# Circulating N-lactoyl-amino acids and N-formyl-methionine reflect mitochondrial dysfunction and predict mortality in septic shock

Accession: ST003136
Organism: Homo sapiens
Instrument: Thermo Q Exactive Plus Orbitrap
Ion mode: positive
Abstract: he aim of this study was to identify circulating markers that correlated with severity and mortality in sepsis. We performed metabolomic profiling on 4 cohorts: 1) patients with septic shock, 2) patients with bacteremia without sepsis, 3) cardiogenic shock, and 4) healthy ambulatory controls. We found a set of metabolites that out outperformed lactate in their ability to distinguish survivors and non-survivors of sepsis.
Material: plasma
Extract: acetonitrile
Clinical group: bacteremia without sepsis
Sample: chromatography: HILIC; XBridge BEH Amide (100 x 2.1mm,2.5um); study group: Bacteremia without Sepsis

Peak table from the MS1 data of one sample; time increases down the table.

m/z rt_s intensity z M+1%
254.059 403 1.6e5 - -
125.986 403 1.6e5 - -
140.001 403 1.4e5 - -
101.047 403 1.4e5 - -
153.066 403 1.2e5 - -
99.092 403 8.1e4 - -
307.113 404 7.1e5 - -
331.546 404 6.2e5 - -
175.031 404 5.8e5 - -
328.081 404 3.9e5 - -
661.583 404 3.8e5 - -
376.063 404 3.6e5 - -
369.001 404 3.4e5 - -
498.060 404 2.9e5 - -
390.081 404 2.8e5 - -
357.019 404 1.7e5 - -
136.076 404 1.3e5 - -
110.060 404 1.1e5 - -
83.060 406 3.5e5 - -
113.071 406 1.8e5 - -
203.139 407 9.0e5 1 11
315.104 407 4.6e5 - -
683.063 407 4.0e5 - -
393.057 407 3.3e5 - -
101.071 407 2.6e5 - -
975.153 407 1.4e5 - -
132.085 407 1.3e5 - -
100.039 407 1.3e5 - -
315.095 409 7.2e5 - -
318.087 409 3.2e5 - -
315.050 409 2.6e5 - -
166.086 409 2.0e5 - -
182.081 409 1.5e5 - -
309.093 409 1.4e5 - -
315.115 409 1.3e5 - -
419.177 409 1.2e5 - -
705.046 409 1.1e5 - -
523.072 409 1.0e5 - -
132.102 409 1.0e5 - -
141.066 409 1.0e5 - -
229.155 409 9.6e4 - -
268.102 409 9.3e4 - -
358.179 409 8.9e4 - -
360.149 409 8.3e4 - -
346.020 409 8.0e4 - -
937.205 409 7.6e4 - -
250.111 409 7.6e4 - -
163.116 409 7.6e4 - -
375.008 410 4.9e5 1 15
667.099 410 2.0e5 - -
629.152 410 1.7e5 - -
314.896 410 1.2e5 - -
407.213 411 2.3e5 - -
76.076 411 2.2e5 - -
363.223 411 1.2e5 - -
287.146 411 8.5e4 - -
177.087 412 1.2e6 1 7
84.044 412 7.2e5 - -
323.181 412 7.2e5 1 15
451.203 412 3.4e5 1 18
257.074 412 3.4e5 - -
473.149 412 3.1e5 - -
403.084 412 3.1e5 - -
329.201 412 2.7e5 - -
125.071 412 1.7e5 - -
367.207 412 1.7e5 - -
93.065 412 1.5e5 - -
215.016 412 1.4e5 - -
396.990 412 1.3e5 - -
137.071 412 1.1e5 - -
286.140 412 1.0e5 - -
120.081 412 9.9e4 - -
309.129 412 9.6e4 - -
180.087 412 9.6e4 - -
425.065 412 9.5e4 - -
689.081 412 9.2e4 - -
144.066 412 8.6e4 - -
409.103 412 8.1e4 - -
263.124 412 7.8e4 - -
390.982 412 7.3e4 - -
118.086 413 1.4e6 - -
282.058 413 9.3e5 1 7
337.061 413 9.3e5 1 12
351.212 413 5.1e5 1 16
176.103 413 3.8e5 - -
337.195 413 3.6e5 1 11
277.139 413 1.9e5 - -
135.096 413 1.8e5 - -
357.233 413 1.6e5 - -
243.145 413 1.4e5 - -
434.224 413 1.3e5 - -
133.061 413 1.1e5 - -
353.036 413 1.0e5 - -
85.040 413 1.0e5 - -
351.013 413 1.0e5 - -
318.129 413 9.5e4 - -
211.069 413 8.8e4 - -
651.134 413 8.7e4 - -
450.158 415 3.9e5 1 48
359.043 415 3.7e5 1 10
365.105 415 3.3e5 1 12
132.077 415 2.2e5 - -
381.025 415 1.3e5 - -
217.129 415 1.3e5 - -
466.131 415 7.7e4 - -
428.176 415 7.5e4 - -
457.011 415 7.3e4 - -
342.188 416 5.5e5 - -
300.167 416 2.1e5 - -
350.228 416 1.6e5 - -
441.145 416 1.3e5 - -
129.102 416 1.0e5 - -
511.163 416 9.9e4 - -
173.140 416 9.8e4 - -
522.202 416 9.1e4 - -
232.140 417 5.0e5 1 7
425.212 417 7.3e4 - -
331.147 418 7.8e5 1 11
317.132 418 4.5e5 - -
347.121 418 4.0e5 1 13
333.106 418 2.4e5 - -
323.152 418 1.9e5 - -
353.141 418 1.4e5 - -
255.047 418 1.2e5 - -
332.193 420 2.2e5 - -
239.139 420 1.9e5 1 15
247.140 422 1.1e6 1 9
255.134 422 3.9e5 1 12
219.134 422 2.7e5 - -
315.186 423 1.4e6 1 6
291.155 423 5.8e5 1 14
297.175 423 1.9e5 - -
84.081 423 1.4e5 - -
318.177 423 1.0e5 - -
314.182 423 9.0e4 - -
466.214 423 8.3e4 - -
268.139 425 9.0e4 - -
110.071 426 1.1e6 - -
278.987 426 8.5e5 1 5
284.995 426 5.0e5 1 6
104.071 426 2.5e5 - -
306.977 426 2.4e5 - -
381.079 426 2.1e5 1 14
543.132 426 1.3e5 1 17
359.124 426 1.2e5 - -
198.085 426 1.2e5 - -
214.059 426 9.7e4 - -
375.098 426 7.7e4 - -
527.158 427 2.9e5 1 21
169.058 427 2.8e5 - -
178.059 427 2.4e5 - -
185.032 427 1.6e5 - -
304.162 428 1.3e5 - -
233.150 430 7.4e5 1 11
211.108 430 9.0e4 - -
226.116 431 2.5e5 1 10
204.134 431 2.3e5 - -
266.161 431 2.0e5 1 14
223.075 431 1.7e5 - -
242.090 431 1.7e5 - -
196.010 431 1.6e5 - -
425.126 431 1.1e5 - -
193.010 431 7.8e4 - -
245.057 431 7.5e4 - -
224.113 432 2.5e5 - -
724.722 432 1.8e5 2 79
302.135 432 1.4e5 - -
246.095 432 1.4e5 - -
205.118 434 3.0e5 1 10
142.086 434 8.4e4 - -
227.100 434 8.2e4 - -
251.160 435 1.0e5 - -
233.124 437 1.3e5 - -
304.161 441 7.4e5 1 11
184.073 443 1.2e5 - -
285.142 444 4.8e5 1 10
245.150 444 2.9e5 1 14
290.146 444 2.3e5 1 10
301.116 444 2.2e5 1 16
279.155 444 2.1e5 1 10
288.167 444 1.0e5 - -
227.139 445 1.2e5 - -
262.140 448 2.0e5 1 18
276.155 448 1.5e5 1 15
200.128 448 9.7e4 - -
257.107 448 8.2e4 - -
168.946 449 2.1e5 - -
259.140 450 9.9e4 - -
160.901 450 7.5e4 - -
118.123 452 3.5e5 - -
172.108 452 2.5e5 1 8
164.921 452 1.3e5 - -
226.988 452 9.0e4 - -
204.148 453 7.0e5 1 5
158.129 453 3.7e5 1 7
234.918 453 2.1e5 - -
188.115 453 1.6e5 2 20
70.065 453 1.2e5 - -
375.223 453 1.2e5 - -
71.060 453 1.1e5 - -
155.129 453 1.0e5 - -
225.132 453 9.7e4 - -
164.074 454 2.0e5 1 9
184.920 454 8.7e4 - -
250.892 457 7.7e4 - -
144.927 458 6.2e5 - -
399.144 458 4.1e5 1 16
269.147 458 1.4e5 1 13
186.912 458 1.0e5 - -
258.980 458 9.4e4 - -
689.211 458 7.5e4 1 34
88.076 459 5.7e5 - -
236.998 459 2.1e5 - -
242.642 459 1.0e5 - -
233.150 465 1.8e5 1 10
188.139 469 1.1e6 1 9
224.139 469 2.4e5 1 13
279.686 469 1.2e5 2 38
174.124 471 8.2e5 - -
122.081 473 7.9e5 - -
180.904 473 8.4e4 - -
164.930 474 3.2e5 - -
367.991 474 1.3e5 - -
389.973 474 8.4e4 - -
289.150 474 8.4e4 - -
142.948 475 3.4e5 - -
239.139 475 8.9e4 - -
293.171 475 8.7e4 - -
75.055 478 3.8e5 - -
70.065 478 2.6e5 - -
112.087 480 3.6e5 1 14
104.071 480 2.0e5 - -
157.108 480 1.6e5 - -
218.150 480 8.2e4 - -
219.083 482 1.1e6 1 6
177.061 482 5.2e5 - -
175.099 482 1.0e5 - -
241.065 482 1.0e5 - -
158.092 483 1.2e6 - -
371.212 483 8.5e5 1 14
112.087 483 7.6e5 1 7
145.108 483 6.7e5 - -
88.076 483 6.0e5 - -
213.075 483 5.0e5 1 7
146.092 483 2.9e5 - -
74.096 483 2.7e5 - -
129.113 483 2.6e5 - -
235.057 483 2.6e5 - -
393.194 483 2.1e5 1 17
179.090 483 1.9e5 - -
373.154 483 1.2e5 - -
217.053 483 1.1e5 - -
173.103 483 1.1e5 - -
415.176 483 1.1e5 - -
128.082 483 1.0e5 - -
144.982 483 9.8e4 - -
84.081 484 5.9e5 - -
85.076 484 4.2e5 - -
157.108 484 2.2e5 - -
114.055 484 2.2e5 - -
148.108 484 2.1e5 - -
351.172 484 1.5e5 - -
174.088 484 1.5e5 - -
131.094 484 9.3e4 - -
119.090 484 9.1e4 - -
389.127 484 7.5e4 - -
131.129 485 7.8e4 - -
123.594 485 7.7e4 - -
70.065 487 9.3e5 - -
175.129 487 4.9e5 - -
175.197 487 2.2e5 - -
73.063 487 1.0e5 - -
131.090 488 7.2e5 1 7
129.102 488 5.3e5 - -
265.175 488 1.2e5 - -
387.170 488 8.1e4 - -
175.113 489 1.4e6 - -
99.092 489 5.8e5 1 6
252.134 489 5.7e5 1 14
97.076 489 1.7e5 - -
365.188 489 1.6e5 - -
74.024 489 1.2e5 - -
98.060 489 1.1e5 - -
116.067 489 1.1e5 - -
130.081 489 8.2e4 - -
87.079 489 7.4e4 - -
88.076 490 6.7e5 - -
175.109 490 5.7e5 - -
114.103 490 1.3e5 - -
159.610 490 1.2e5 - -
112.076 490 1.0e5 - -
134.094 490 1.0e5 - -
477.150 490 8.1e4 - -
118.086 491 1.3e6 - -
129.102 491 7.1e5 1 7
114.066 491 3.8e5 - -
155.079 491 3.8e5 - -
359.164 491 3.5e5 1 20
74.096 491 2.6e5 - -
98.096 491 2.3e5 - -
183.110 491 1.4e5 - -
289.053 491 1.2e5 - -
101.107 491 9.7e4 - -
71.068 491 8.4e4 - -
337.182 491 8.0e4 - -
128.071 493 9.4e5 1 6
99.092 493 7.6e5 1 4
175.125 493 7.6e5 - -
114.091 493 4.8e5 1 8
100.076 493 4.0e5 - -
207.051 493 2.3e5 - -
345.148 493 1.8e5 - -
85.065 493 1.7e5 - -
117.102 493 1.7e5 - -
190.157 493 1.4e5 - -
144.138 493 1.3e5 - -
113.107 493 1.2e5 - -
527.251 493 1.1e5 - -
82.065 493 7.3e4 - -
133.101 494 1.7e5 - -
147.119 494 1.5e5 - -
185.069 494 1.5e5 - -
256.300 494 1.1e5 - -
133.103 494 9.0e4 - -
146.081 494 8.7e4 - -
260.197 495 5.1e5 1 14
179.128 496 7.1e5 2 17
357.249 496 5.5e5 1 17
311.035 496 1.1e5 - -
492.114 496 9.4e4 - -
127.098 497 7.9e5 - -
144.102 497 4.9e5 - -
72.081 497 1.3e5 - -
514.096 497 9.7e4 1 19
171.053 497 8.8e4 - -
133.092 497 7.9e4 - -
209.128 499 1.0e5 - -
231.069 499 8.0e4 - -
143.118 501 1.2e5 - -
273.080 501 1.1e5 - -
126.091 503 1.8e5 - -
185.089 503 9.8e4 - -
163.108 508 2.4e5 - -
309.165 508 9.9e4 - -
185.128 508 7.9e4 2 20
197.126 513 8.0e4 - -
128.953 514 8.9e5 - -
130.123 514 1.1e5 - -
176.141 514 9.6e4 - -
144.927 519 2.9e5 - -
353.026 519 8.1e4 - -
298.187 527 9.8e5 1 14
156.077 530 1.2e6 - -
325.160 531 1.3e5 1 16
175.113 532 8.0e4 - -
156.077 535 1.2e6 - -
159.149 539 6.2e5 1 9
367.991 543 7.2e5 1 10
389.973 543 3.3e5 - -
383.965 543 9.9e4 - -
302.019 543 9.4e4 - -
344.014 544 1.4e5 - -
487.213 544 7.7e4 1 21
487.950 553 7.4e4 - -
122.081 561 9.4e5 - -
128.953 561 7.7e5 - -
405.947 561 8.4e4 - -
465.968 562 8.2e4 - -
118.086 586 1.1e6 - -
128.953 586 7.8e5 1 1
114.091 586 4.2e5 - -
339.038 587 1.2e5 1 13
142.948 590 4.4e5 - -
317.056 590 2.8e5 - -
180.904 605 8.0e4 - -
118.086 609 1.1e6 - -
128.953 609 8.5e5 - -
114.091 611 4.2e5 - -
147.113 612 5.8e5 - -
147.113 624 5.5e5 - -
133.097 625 9.3e5 - -
118.086 627 1.1e6 - -
104.992 641 1.5e5 - -
147.113 653 5.3e5 - -
331.054 653 1.1e5 1 17
175.119 657 1.2e6 - -
175.119 662 1.3e6 - -
118.086 662 1.2e6 - -
164.930 662 2.9e5 - -
116.071 664 9.2e5 - -
175.119 669 1.2e6 - -
142.948 670 5.1e5 - -
220.925 670 2.3e5 - -
175.119 683 1.0e6 - -
142.948 685 4.8e5 - -
156.077 697 4.4e5 - -
175.119 698 9.1e5 - -
142.948 709 4.7e5 - -
175.119 716 7.6e5 - -
142.948 719 4.6e5 - -
